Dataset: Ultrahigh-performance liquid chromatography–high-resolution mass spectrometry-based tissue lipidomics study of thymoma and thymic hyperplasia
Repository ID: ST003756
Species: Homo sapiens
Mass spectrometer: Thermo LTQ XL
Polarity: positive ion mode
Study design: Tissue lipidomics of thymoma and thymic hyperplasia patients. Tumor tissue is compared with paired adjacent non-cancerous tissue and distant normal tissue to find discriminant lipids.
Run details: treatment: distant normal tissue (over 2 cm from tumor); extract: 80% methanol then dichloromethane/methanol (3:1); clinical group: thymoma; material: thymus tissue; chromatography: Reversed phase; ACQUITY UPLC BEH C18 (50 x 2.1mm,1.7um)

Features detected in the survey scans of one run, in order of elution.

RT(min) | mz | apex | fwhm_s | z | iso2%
15.03 | 841.713 | 3.6e4 | 7 | 1 | 14
15.03 | 803.699 | 1.6e4 | 7 | 1 | -
15.03 | 818.661 | 6.7e3 | 6 | - | -
15.03 | 1000.815 | 6.0e3 | 12 | - | -
15.03 | 1002.829 | 4.7e3 | 49 | - | -
15.03 | 950.692 | 3.4e3 | 4 | - | -
15.05 | 974.746 | 2.1e4 | 6 | 1 | 22
15.05 | 844.676 | 6.1e3 | 9 | - | -
15.05 | 652.657 | 5.9e3 | 7 | - | -
15.05 | 782.684 | 4.8e3 | 52 | - | -
15.05 | 205.074 | 3.9e3 | 47 | - | -
15.06 | 827.677 | 6.0e3 | 5 | 2 | -
15.06 | 660.664 | 4.4e3 | 8 | - | -
15.06 | 1074.811 | 4.1e3 | 8 | - | -
15.06 | 644.636 | 3.9e3 | 26 | - | -
15.06 | 178.037 | 3.7e3 | 127 | - | -
15.06 | 797.686 | 3.3e3 | 7 | - | -
15.08 | 837.678 | 4.5e4 | 7 | 1 | 12
15.08 | 912.762 | 3.1e4 | 15 | - | -
15.08 | 599.578 | 1.0e4 | 27 | - | -
15.08 | 203.927 | 8.1e3 | 8 | - | -
15.08 | 953.647 | 8.0e3 | 9 | 1 | -
15.10 | 885.661 | 3.5e4 | 7 | 1 | 12
15.10 | 775.270 | 1.9e4 | 13 | 1 | -
15.10 | 604.601 | 1.2e4 | 7 | 1 | -
15.10 | 884.730 | 4.5e3 | 15 | - | -
15.10 | 429.361 | 4.3e3 | 8 | - | -
15.10 | 702.572 | 4.0e3 | 27 | - | -
15.10 | 1019.641 | 4.0e3 | 7 | - | -
15.10 | 992.845 | 3.7e3 | 11 | - | -
15.10 | 816.806 | 3.6e3 | 4 | - | -
15.10 | 204.178 | 3.6e3 | 5 | - | -
15.10 | 1047.783 | 3.5e3 | 12 | - | -
15.10 | 618.283 | 3.5e3 | 8 | - | -
15.10 | 820.664 | 3.3e3 | 11 | - | -
15.11 | 608.632 | 1.0e4 | 6 | 1 | -
15.11 | 482.952 | 7.4e3 | 7 | 2 | -
15.11 | 198.649 | 6.4e3 | 17 | - | -
15.11 | 1020.764 | 5.0e3 | 15 | 1 | -
15.11 | 429.367 | 4.7e3 | 22 | - | -
